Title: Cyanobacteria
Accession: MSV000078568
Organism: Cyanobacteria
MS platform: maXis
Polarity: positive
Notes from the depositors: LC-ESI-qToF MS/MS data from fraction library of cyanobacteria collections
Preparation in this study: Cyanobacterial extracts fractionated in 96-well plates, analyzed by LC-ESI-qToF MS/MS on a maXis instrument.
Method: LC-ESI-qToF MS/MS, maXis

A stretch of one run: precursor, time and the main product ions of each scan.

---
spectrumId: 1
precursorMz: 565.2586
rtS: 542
x: [207.7847, 309.2819, 311.2948, 362.9263, 363.9293, 396.1616, 405.2083, 419.2214, 420.2256, 421.2345, 452.2210, 463.1746, 476.2633, 491.2136, 492.2168, 493.2626, 503.2379, 504.2448, 520.2401, 521.2518, 537.2478, 561.3576, 561.8607, 562.2542, 562.3634, 562.8655, 563.3618, 563.4924]
intensity: [4, 4, 7, 6, 5, 5, 5, 4, 4, 7, 10, 5, 4, 4, 4, 12, 22, 7, 4, 13, 9, 22, 100, 4, 50, 22, 9, 5]

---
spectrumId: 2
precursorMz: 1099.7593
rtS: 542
x: [147.8377, 226.9438, 259.1727, 276.1477, 311.2942, 312.2941, 332.9665, 369.2899, 424.9034, 481.2069, 535.2638, 583.3823, 593.3249, 621.1152, 661.1044, 702.4571, 771.4406, 784.2658, 825.4612, 903.0449, 932.5706, 960.7324, 996.7247, 1066.4541, 1066.7466, 1094.7703, 1094.8427, 1097.6436]
intensity: [35, 29, 43, 39, 28, 38, 37, 32, 39, 39, 100, 38, 41, 34, 34, 55, 38, 42, 32, 38, 33, 32, 59, 32, 41, 32, 39, 25]

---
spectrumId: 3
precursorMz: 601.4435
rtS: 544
x: [170.1470, 226.9580, 236.1441, 274.0916, 281.2869, 293.0648, 293.1329, 301.1967, 309.2762, 310.2848, 312.2894, 314.3146, 343.2366, 343.7603, 360.2038, 460.2099, 467.1770, 473.3259, 481.2595, 491.2549, 538.2761, 551.2847, 561.3632, 563.3974, 574.3725, 582.7007, 583.0463, 597.2771, 597.8851, 598.3332, 599.3582, 599.4251]
intensity: [50, 50, 55, 74, 58, 62, 54, 54, 64, 63, 54, 49, 51, 78, 68, 51, 62, 59, 59, 47, 53, 64, 97, 61, 53, 51, 53, 58, 64, 55, 53, 100]

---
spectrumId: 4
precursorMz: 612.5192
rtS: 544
x: [152.1291, 179.1556, 191.1899, 214.1838, 218.8362, 226.9520, 282.1987, 301.0693, 310.2848, 325.3351, 331.1862, 333.1918, 354.3290, 371.2367, 382.1683, 417.2437, 423.9690, 461.2607, 492.5303, 521.2257, 564.5339, 568.0711, 568.3542, 568.6898, 568.8444, 569.3524, 573.3429, 576.3561, 583.3826, 587.7016, 592.7195, 595.4700, 602.0621, 609.2598, 609.8749, 610.2617]
intensity: [58, 52, 51, 50, 50, 42, 41, 51, 54, 42, 41, 53, 43, 57, 46, 48, 44, 43, 43, 55, 56, 79, 44, 83, 48, 42, 47, 42, 43, 46, 59, 100, 45, 82, 42, 67]

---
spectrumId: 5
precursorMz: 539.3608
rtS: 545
x: [155.1110, 177.1134, 188.1074, 210.1188, 222.1427, 232.1324, 276.1515, 309.1961, 311.2952, 312.2991, 361.3612, 377.2445, 395.7228, 448.2473, 493.2731, 528.3588, 528.8553, 534.3093, 536.2728, 536.8665, 537.2747, 537.3690]
intensity: [15, 13, 15, 24, 17, 15, 14, 17, 100, 27, 13, 13, 18, 15, 14, 34, 35, 14, 57, 45, 51, 17]

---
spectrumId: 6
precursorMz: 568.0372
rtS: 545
x: [175.0935, 188.0965, 226.9498, 233.0723, 349.2166, 362.9262, 408.2657, 411.2464, 421.1472, 430.9133, 464.2233, 521.1583, 531.3650, 537.2587, 539.3424, 539.9123, 547.8384, 548.4253, 551.4495, 552.4594, 559.3931, 560.6927, 561.0375, 565.2414, 566.0107, 566.3622, 566.5300]
intensity: [26, 29, 47, 27, 26, 41, 32, 34, 25, 32, 25, 24, 24, 24, 43, 34, 26, 24, 100, 34, 24, 24, 27, 96, 25, 27, 31]

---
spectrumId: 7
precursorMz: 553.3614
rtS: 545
x: [166.0889, 169.1986, 188.1019, 193.1237, 221.1165, 232.1290, 253.2839, 254.1492, 263.1057, 311.2920, 377.2252, 393.2567, 461.9250, 462.2790, 482.2560, 517.3392, 517.8248, 518.8358, 533.3346, 546.0186, 547.0422, 547.6385, 548.5604, 550.5616, 551.3494]
intensity: [34, 30, 80, 47, 36, 36, 30, 32, 34, 42, 36, 42, 38, 34, 31, 37, 41, 32, 39, 100, 34, 31, 42, 35, 41]

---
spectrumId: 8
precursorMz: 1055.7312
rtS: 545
x: [90.9758, 218.9160, 226.9515, 261.9773, 270.9774, 273.1407, 309.1156, 311.2928, 312.3110, 313.2787, 315.3076, 328.1555, 383.2354, 419.2179, 531.3925, 532.9762, 537.2616, 580.3403, 646.0431, 665.2922, 673.3177, 693.3485, 753.1750, 765.4351, 772.4371, 781.9007, 847.4808, 877.7529, 922.7118, 962.4989, 970.7269, 982.3425, 1045.4994, 1047.6881, 1051.7552, 1053.6233]
intensity: [71, 68, 77, 86, 56, 56, 84, 63, 60, 65, 65, 65, 90, 76, 77, 56, 60, 74, 58, 61, 71, 58, 61, 79, 63, 61, 82, 69, 60, 58, 100, 76, 73, 73, 81, 60]

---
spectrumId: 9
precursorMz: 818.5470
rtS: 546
x: [144.0806, 184.0740, 226.9523, 232.1315, 310.1976, 353.2105, 361.2512, 376.2249, 403.3074, 441.1015, 486.2657, 497.3266, 499.3463, 534.8809, 537.3539, 583.8641, 670.4706, 678.8020, 740.2773, 749.5271, 781.9842, 782.0231, 785.9929, 792.4074, 807.4336, 808.0613, 814.5793, 814.6235, 815.0349, 815.4542, 815.5038, 815.5672, 815.6271, 816.0635, 816.5566, 816.6097]
intensity: [31, 100, 50, 31, 29, 31, 31, 31, 30, 29, 31, 29, 27, 29, 33, 30, 29, 30, 40, 37, 31, 37, 34, 29, 30, 35, 37, 44, 33, 49, 41, 58, 73, 95, 33, 92]

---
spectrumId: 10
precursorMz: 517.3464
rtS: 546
x: [95.9095, 158.9713, 235.1307, 254.1400, 275.2036, 300.7422, 303.9114, 305.1094, 311.0959, 311.2943, 312.2998, 343.2412, 373.2184, 375.2033, 385.2212, 398.3044, 405.2203, 415.2498, 430.2702, 494.9988, 506.3364, 508.3511, 514.8481, 515.3535]
intensity: [15, 19, 19, 16, 16, 16, 13, 14, 15, 100, 21, 13, 21, 16, 16, 13, 14, 15, 21, 13, 12, 16, 13, 44]

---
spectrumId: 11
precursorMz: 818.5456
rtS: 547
x: [144.0784, 148.1941, 152.0485, 184.0746, 185.0825, 186.0826, 222.0452, 226.9466, 249.1433, 289.0868, 327.1654, 383.4463, 463.7525, 493.1103, 601.3121, 631.4399, 631.5586, 632.4103, 639.3851, 681.2053, 681.7975, 713.4612, 749.5306, 750.7369, 769.4105, 789.9570, 794.8188, 801.5199, 814.6392, 815.5082, 815.6287, 815.7507, 816.0502, 816.4679, 816.5382, 816.6390]
intensity: [32, 30, 26, 100, 45, 26, 24, 45, 22, 27, 30, 27, 27, 25, 30, 22, 22, 23, 29, 24, 23, 22, 23, 23, 27, 30, 23, 22, 49, 34, 59, 27, 40, 34, 56, 41]

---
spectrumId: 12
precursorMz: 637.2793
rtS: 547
x: [237.2254, 240.2384, 296.1976, 373.2517, 407.2216, 421.2458, 422.2388, 446.2491, 465.2343, 466.2297, 491.2445, 498.9007, 503.2390, 504.2469, 520.2484, 535.2681, 536.2410, 537.2625, 547.1732, 550.2544, 551.2617, 552.2719, 553.2849, 554.2758, 561.2426, 563.8548, 573.4294, 579.2562, 582.2697, 593.2777, 595.2866, 606.3925, 606.9120, 617.0425, 626.8730, 635.4182]
intensity: [25, 22, 25, 22, 24, 23, 27, 24, 32, 36, 46, 28, 34, 23, 31, 37, 23, 24, 24, 100, 43, 50, 34, 25, 28, 22, 55, 25, 23, 31, 28, 23, 24, 22, 24, 23]

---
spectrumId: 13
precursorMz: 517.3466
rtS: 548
x: [133.0876, 210.1182, 276.0859, 311.2952, 312.2979, 324.3214, 506.3413, 506.8433, 514.3242, 514.8452, 515.3533]
intensity: [27, 27, 19, 100, 38, 25, 38, 17, 46, 24, 43]

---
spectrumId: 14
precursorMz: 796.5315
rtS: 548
x: [144.0755, 170.0723, 175.1070, 184.0685, 188.1023, 226.9546, 265.1241, 287.1786, 341.3382, 430.9090, 431.1707, 437.2327, 469.1203, 481.2436, 547.3365, 657.7446, 663.7751, 674.3573, 681.9019, 684.7523, 702.7815, 705.3898, 713.3447, 731.5237, 737.0771, 738.4337, 756.6098, 758.5706, 759.4696, 767.2268, 774.8322, 792.5715, 793.5640, 794.0423, 794.5432]
intensity: [28, 21, 20, 21, 22, 24, 19, 31, 26, 23, 20, 19, 20, 20, 19, 20, 24, 24, 30, 20, 20, 20, 19, 23, 19, 21, 19, 20, 25, 26, 19, 32, 69, 100, 65]

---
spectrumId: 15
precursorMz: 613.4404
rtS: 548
x: [117.0681, 256.2731, 273.7072, 280.0977, 282.7581, 306.6791, 309.2842, 311.2996, 342.3241, 343.2267, 344.2560, 361.2216, 373.2327, 396.0839, 408.2625, 455.2433, 474.3237, 478.2015, 495.3268, 525.0732, 532.2379, 540.7366, 544.3379, 551.3053, 568.7039, 573.9214, 582.3516, 583.8748, 592.3969, 610.3613, 610.5011, 610.5601, 611.3220, 611.3597, 611.4133, 611.9130]
intensity: [65, 93, 83, 73, 63, 78, 72, 67, 75, 60, 82, 72, 60, 65, 75, 67, 68, 68, 83, 62, 93, 70, 78, 97, 80, 67, 83, 63, 70, 100, 72, 68, 82, 80, 93, 72]

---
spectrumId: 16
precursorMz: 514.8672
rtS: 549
x: [54.9501, 166.0893, 177.1095, 210.7706, 221.1301, 225.0711, 232.1259, 298.1667, 311.2929, 343.7541, 353.2187, 361.2330, 385.2879, 432.9120, 445.7870, 484.5055, 489.8153, 501.3190, 506.3449, 506.8397, 507.8358]
intensity: [22, 21, 24, 21, 22, 21, 22, 21, 100, 29, 22, 24, 22, 20, 21, 23, 21, 25, 73, 38, 21]

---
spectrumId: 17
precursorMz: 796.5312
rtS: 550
x: [95.0830, 98.1064, 176.1144, 177.1113, 184.0740, 195.0104, 196.0248, 203.1225, 242.9233, 314.9760, 327.2162, 356.9047, 367.2830, 437.2122, 457.8841, 469.1078, 474.3631, 495.3184, 547.3555, 555.4061, 566.8837, 583.3129, 594.4915, 605.5215, 609.5580, 640.1913, 661.9058, 759.5031, 775.4785, 782.5763, 787.8120, 792.5496, 793.5605, 794.0358, 794.3152, 794.5554]
intensity: [16, 14, 11, 20, 11, 19, 12, 15, 11, 12, 13, 12, 13, 12, 11, 13, 16, 12, 12, 13, 12, 12, 12, 15, 12, 14, 11, 12, 17, 12, 12, 64, 100, 21, 12, 78]

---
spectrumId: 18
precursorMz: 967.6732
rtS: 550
x: [123.0815, 184.1661, 204.0821, 226.9542, 267.2085, 275.0489, 285.9258, 311.2947, 313.2997, 353.8325, 393.0802, 424.8972, 462.8665, 482.7512, 501.3239, 569.2217, 592.4167, 600.5130, 631.3658, 731.3718, 740.4959, 742.8858, 745.1382, 808.9802, 857.8490, 901.4113, 913.4836, 919.3688, 949.1887, 962.6951, 963.4833, 963.6845, 964.1011, 964.7094, 965.1023, 965.5596]
intensity: [27, 26, 46, 40, 35, 25, 24, 100, 29, 30, 25, 25, 24, 26, 33, 26, 29, 26, 29, 31, 25, 26, 25, 29, 27, 29, 24, 24, 27, 24, 29, 61, 27, 44, 31, 24]

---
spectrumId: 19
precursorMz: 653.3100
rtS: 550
x: [135.1268, 190.1219, 310.2756, 337.3467, 377.2055, 379.9131, 392.1812, 450.8390, 465.2244, 466.2354, 480.2462, 491.2410, 492.2170, 492.2343, 492.2462, 501.2330, 519.2515, 521.2521, 538.6569, 550.2557, 551.2614, 563.2368, 563.4588, 565.2445, 566.2474, 567.2430, 571.2408, 591.2695, 608.6102, 617.3647, 649.7401, 649.8234, 649.8890, 651.2831, 651.4159, 651.4933]
intensity: [8, 8, 10, 8, 9, 7, 6, 7, 25, 13, 10, 9, 8, 7, 10, 10, 12, 9, 8, 12, 13, 9, 10, 100, 18, 8, 7, 8, 7, 7, 10, 7, 9, 38, 7, 11]

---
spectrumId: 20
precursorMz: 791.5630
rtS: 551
x: [171.1330, 185.0666, 203.0348, 205.1127, 226.9651, 229.1377, 288.9150, 305.1171, 316.1570, 350.8915, 456.3658, 471.2959, 474.3940, 483.3115, 514.3767, 522.7241, 531.7938, 550.3443, 566.8843, 615.3745, 617.5582, 666.4244, 668.4653, 668.8769, 720.4961, 734.2073, 744.1617, 746.9380, 753.4401, 753.5165, 769.4456, 774.7480, 777.4556, 787.5588, 788.3411, 789.5188]
intensity: [64, 63, 83, 57, 57, 57, 61, 64, 60, 55, 56, 55, 96, 77, 65, 100, 55, 56, 60, 67, 56, 56, 55, 57, 67, 60, 71, 56, 56, 67, 59, 61, 60, 65, 56, 99]

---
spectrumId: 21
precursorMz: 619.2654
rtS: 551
x: [131.0502, 157.0257, 200.9477, 295.1445, 363.2333, 379.9640, 432.7928, 440.1133, 444.7340, 473.2375, 485.2197, 503.1304, 514.2513, 515.2228, 516.2456, 523.3157, 523.9890, 528.2528, 529.2134, 531.2323, 532.2449, 536.2541, 540.1548, 550.2565, 557.9138, 560.2432, 575.3488, 585.8441, 595.2589, 601.4307, 605.2963, 615.4343, 616.4474, 616.9798, 617.4590]
intensity: [18, 20, 17, 18, 18, 23, 18, 21, 19, 19, 18, 18, 20, 17, 27, 22, 18, 18, 20, 22, 20, 28, 18, 19, 18, 27, 19, 20, 26, 19, 26, 31, 43, 17, 100]

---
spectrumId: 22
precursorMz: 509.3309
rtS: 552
x: [143.0824, 166.0923, 210.1196, 221.0361, 254.1347, 310.3115, 335.0709, 357.7105, 418.2348, 439.1628, 473.3071, 473.8113, 474.3163, 482.5820, 501.3029, 502.3258, 502.6582, 504.5649, 506.4953, 506.9680, 507.5316, 507.6537]
intensity: [34, 31, 38, 29, 28, 30, 31, 32, 56, 35, 100, 78, 44, 28, 29, 32, 34, 34, 29, 40, 45, 31]

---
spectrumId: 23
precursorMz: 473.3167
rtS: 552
x: [95.0871, 131.0595, 177.1145, 184.0721, 204.9278, 227.9558, 233.0675, 254.1220, 255.0745, 258.1793, 277.0962, 282.1204, 309.1943, 311.2886, 312.3015, 313.3403, 324.3168, 329.1781, 386.1998, 395.8596, 404.8535, 405.9473, 431.3004, 435.3223, 443.2965, 454.3542, 463.3340, 470.2849, 470.7956, 471.3297]
intensity: [41, 38, 38, 38, 39, 50, 38, 56, 46, 50, 40, 43, 40, 84, 54, 43, 44, 49, 34, 50, 38, 50, 37, 44, 47, 39, 37, 45, 46, 100]

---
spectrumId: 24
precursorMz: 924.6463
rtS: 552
x: [158.9605, 207.1271, 241.1037, 311.3054, 315.2170, 317.1347, 345.1956, 378.8987, 430.9113, 441.2878, 639.2267, 677.9848, 733.4107, 752.4984, 752.9497, 789.9921, 790.9825, 838.5823, 854.2416, 854.4646, 881.5287, 909.9137, 919.4798, 920.3670, 921.5989, 922.0088, 922.4972, 922.5807, 923.0092]
intensity: [4, 6, 5, 9, 4, 5, 5, 4, 7, 4, 5, 5, 4, 9, 4, 5, 6, 4, 4, 4, 4, 4, 5, 5, 10, 100, 4, 5, 25]

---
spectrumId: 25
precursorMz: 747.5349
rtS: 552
x: [137.0632, 177.1123, 189.1660, 211.1731, 216.9285, 232.1388, 285.2440, 286.2531, 292.2260, 292.2702, 309.2643, 382.4471, 496.2900, 513.6567, 517.9318, 550.3452, 563.4985, 566.4589, 589.3275, 589.4773, 612.3790, 685.9580, 689.6789, 733.2275, 737.8362, 739.0042, 741.4858, 744.4722, 745.4099, 745.5044]
intensity: [46, 46, 38, 48, 47, 42, 37, 42, 37, 42, 41, 41, 47, 38, 37, 47, 37, 38, 42, 57, 42, 37, 47, 42, 49, 45, 57, 59, 43, 100]

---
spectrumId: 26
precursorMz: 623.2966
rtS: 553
x: [133.0879, 134.0952, 246.0726, 249.1914, 262.2203, 303.1361, 339.1628, 340.9020, 404.9216, 421.2271, 431.1640, 458.2473, 463.2203, 476.2645, 477.2450, 478.2511, 495.2959, 502.6760, 505.2446, 508.3175, 509.9878, 521.2184, 527.2980, 535.2233, 542.2620, 545.2480, 550.2535, 563.2477, 573.2319, 574.2600, 580.9859, 604.7399, 610.3459, 620.2489, 621.6851, 623.2906]
intensity: [9, 9, 8, 11, 9, 8, 11, 10, 9, 8, 10, 10, 13, 9, 14, 9, 10, 9, 8, 9, 10, 15, 9, 15, 9, 15, 33, 9, 11, 8, 9, 9, 10, 14, 9, 100]

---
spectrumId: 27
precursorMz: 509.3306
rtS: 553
x: [166.0927, 188.1031, 201.1288, 206.7723, 232.1239, 310.8413, 397.8380, 403.7137, 405.3866, 472.7453, 473.3109, 473.8106, 474.3117, 495.3334, 499.9499, 501.9934, 506.3549, 507.3168, 507.5735, 507.6534]
intensity: [29, 28, 30, 26, 28, 28, 30, 25, 26, 31, 71, 100, 35, 29, 26, 47, 28, 54, 35, 47]

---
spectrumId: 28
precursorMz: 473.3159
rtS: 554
x: [123.1151, 131.8741, 156.0776, 184.9886, 232.1299, 244.7730, 245.1124, 254.1445, 256.8320, 267.2681, 307.1546, 311.2919, 312.2995, 325.3196, 337.1689, 341.2331, 343.1803, 345.2181, 347.0692, 369.1515, 389.1974, 462.3161, 462.8297, 463.3178, 464.3163, 466.2392, 466.8323, 470.3151, 470.7974, 471.3289, 473.3089]
intensity: [1, 2, 2, 2, 2, 2, 2, 2, 2, 1, 1, 4, 2, 1, 2, 2, 2, 2, 2, 2, 1, 2, 2, 2, 2, 2, 1, 2, 3, 5, 100]

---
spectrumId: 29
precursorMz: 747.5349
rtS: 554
x: [124.0818, 161.1118, 188.1059, 224.1774, 229.2256, 254.1762, 289.1526, 298.1715, 309.1701, 311.3080, 314.2465, 333.1835, 336.9267, 355.3176, 377.2006, 385.3654, 422.9158, 470.3127, 475.9046, 547.4227, 551.2937, 590.4445, 612.3489, 709.3766, 715.4593, 726.4656, 729.9612, 730.2140, 739.5140, 741.4882, 741.9830, 742.5143, 744.5683, 745.2387, 745.5057]
intensity: [25, 27, 24, 23, 26, 23, 23, 26, 24, 21, 25, 41, 22, 22, 22, 22, 23, 22, 22, 24, 23, 24, 22, 22, 27, 27, 25, 32, 25, 58, 26, 28, 26, 29, 100]

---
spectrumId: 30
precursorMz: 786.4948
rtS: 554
x: [184.0641, 385.2310, 714.7197, 742.1185, 752.4890, 752.9894, 753.4871, 753.9925, 754.9841, 763.4594, 769.4144, 784.0174, 784.4613, 784.5663, 786.4899]
intensity: [4, 4, 4, 4, 100, 63, 34, 13, 6, 5, 5, 4, 9, 5, 14]

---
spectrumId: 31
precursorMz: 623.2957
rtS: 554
x: [386.0672, 390.7496, 422.2343, 423.2634, 477.2271, 479.2137, 485.2328, 486.1996, 486.2486, 487.2578, 500.2125, 503.2408, 504.2133, 504.2589, 509.3087, 509.6520, 518.2532, 522.4298, 529.2603, 531.2460, 535.2659, 536.2709, 545.2502, 546.2579, 547.2627, 549.2558, 563.2543, 564.2717, 565.2705, 573.2455, 574.2512, 605.2735, 606.2825, 620.4288, 621.2628, 621.3835]
intensity: [7, 8, 14, 7, 16, 7, 15, 19, 11, 7, 9, 13, 14, 12, 8, 12, 11, 7, 13, 9, 13, 26, 100, 43, 12, 8, 10, 19, 11, 35, 33, 43, 22, 9, 12, 7]

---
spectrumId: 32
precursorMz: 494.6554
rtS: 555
x: [111.1157, 177.1111, 188.1003, 210.1149, 220.9437, 226.9496, 336.2523, 362.2715, 409.2820, 416.7876, 421.2411, 425.4238, 436.2365, 446.3184, 451.2969, 460.2646, 461.4436, 475.2275, 480.2116, 487.6588, 487.7366, 492.3452, 492.5477, 492.9756]
intensity: [71, 64, 60, 55, 53, 100, 60, 53, 63, 56, 59, 60, 66, 53, 61, 57, 53, 57, 63, 67, 76, 62, 74, 60]

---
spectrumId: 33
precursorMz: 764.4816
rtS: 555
x: [730.4756, 730.9751, 731.4773, 731.9748, 732.4817, 748.5600, 760.4769, 760.9736, 761.4774, 761.5701, 762.5372, 764.4741]
intensity: [100, 73, 34, 17, 5, 4, 5, 6, 8, 5, 8, 8]

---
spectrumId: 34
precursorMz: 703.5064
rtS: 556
x: [102.0661, 133.0846, 158.8667, 158.9679, 189.0403, 226.9498, 243.1536, 369.3081, 371.1612, 378.2020, 393.8117, 430.9086, 480.2727, 512.0258, 565.3516, 566.8922, 614.1621, 631.3779, 639.6346, 657.3647, 664.3368, 668.9092, 670.9127, 671.4161, 678.9409, 685.0936, 685.4374, 699.5436, 699.8124, 700.0967, 700.4423, 700.9527, 701.3796, 701.4785, 701.6130]
intensity: [28, 44, 26, 24, 25, 78, 34, 26, 26, 28, 30, 36, 26, 31, 29, 26, 37, 32, 25, 30, 26, 26, 27, 26, 24, 30, 24, 49, 26, 59, 88, 100, 58, 85, 32]

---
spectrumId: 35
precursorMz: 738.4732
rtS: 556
x: [177.1102, 208.0791, 226.9561, 266.1598, 271.1663, 298.1955, 309.2715, 311.2940, 326.1851, 341.3396, 380.8147, 424.7961, 429.2369, 446.3521, 475.3967, 555.4361, 602.8383, 622.2364, 672.3979, 689.1047, 700.4547, 706.9685, 708.4616, 709.4442, 714.7886, 720.5290, 721.0105, 725.3610, 734.5527, 735.4714, 735.5272, 735.9785, 736.4769, 736.5224, 736.5784, 736.9601]
intensity: [31, 31, 43, 27, 34, 28, 40, 88, 30, 28, 36, 27, 34, 34, 32, 31, 30, 33, 26, 28, 28, 30, 82, 54, 32, 38, 30, 29, 28, 55, 58, 100, 43, 37, 40, 29]

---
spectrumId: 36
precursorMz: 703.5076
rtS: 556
x: [158.9591, 177.1113, 199.0881, 221.1341, 226.9558, 263.1366, 296.0486, 312.3025, 351.3082, 362.9272, 377.2022, 380.2832, 395.1320, 419.2291, 420.2327, 430.9146, 498.8958, 504.2215, 510.3300, 613.1614, 613.2041, 666.3339, 677.8789, 686.1675, 690.1660, 697.4686, 699.4655, 700.1024, 700.9630, 701.4738, 701.5436]
intensity: [18, 16, 14, 16, 50, 15, 15, 20, 15, 18, 18, 15, 19, 16, 15, 48, 16, 20, 15, 14, 16, 16, 14, 15, 16, 21, 15, 17, 18, 100, 17]

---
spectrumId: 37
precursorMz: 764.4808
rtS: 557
x: [179.1011, 485.6693, 511.2800, 703.8508, 730.4756, 730.9760, 731.4791, 731.9766, 738.4435, 760.9766, 761.4854, 761.5439, 764.4783]
intensity: [4, 4, 7, 5, 100, 81, 36, 10, 5, 5, 4, 4, 13]

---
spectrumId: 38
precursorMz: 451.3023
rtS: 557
x: [226.9538, 240.1071, 252.9374, 265.1611, 304.9894, 337.2092, 372.1589, 382.2920, 385.2429, 385.7651, 393.3501, 437.2306, 438.9465, 448.0650, 448.2841, 449.2904, 449.3253]
intensity: [67, 87, 74, 85, 96, 76, 85, 70, 67, 63, 91, 98, 94, 78, 65, 81, 100]

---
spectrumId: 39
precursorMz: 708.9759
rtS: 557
x: [133.0889, 144.0756, 167.0994, 219.1324, 221.1367, 243.1538, 249.1689, 265.1643, 385.3874, 416.0286, 466.6520, 483.2675, 662.4256, 677.7960, 684.7296, 685.0886, 691.8973, 697.9883, 704.5132, 705.5027, 705.7949, 705.9799, 706.4897, 706.8985, 706.9847, 707.1654, 707.2966, 707.4410, 708.9660]
intensity: [2, 1, 1, 1, 1, 1, 1, 1, 1, 1, 1, 1, 1, 1, 1, 2, 1, 1, 2, 8, 1, 7, 12, 1, 4, 1, 1, 1, 100]

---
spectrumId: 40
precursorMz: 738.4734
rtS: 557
x: [158.9679, 188.1005, 199.1358, 207.1130, 279.2272, 311.2946, 336.2598, 375.2863, 479.3533, 538.7560, 547.3531, 575.7514, 650.7343, 660.1718, 686.6888, 690.7620, 700.9714, 707.5405, 708.4620, 708.9619, 709.3262, 709.4625, 709.9553, 716.4552, 716.9467, 718.0060, 723.5512, 725.5491, 734.4791, 735.4943, 735.9847, 736.1874, 736.2256, 736.4535, 736.5007]
intensity: [6, 5, 4, 5, 4, 12, 4, 5, 4, 4, 6, 6, 5, 4, 5, 4, 4, 4, 100, 52, 4, 15, 9, 10, 8, 4, 4, 7, 4, 8, 8, 13, 7, 10, 8]
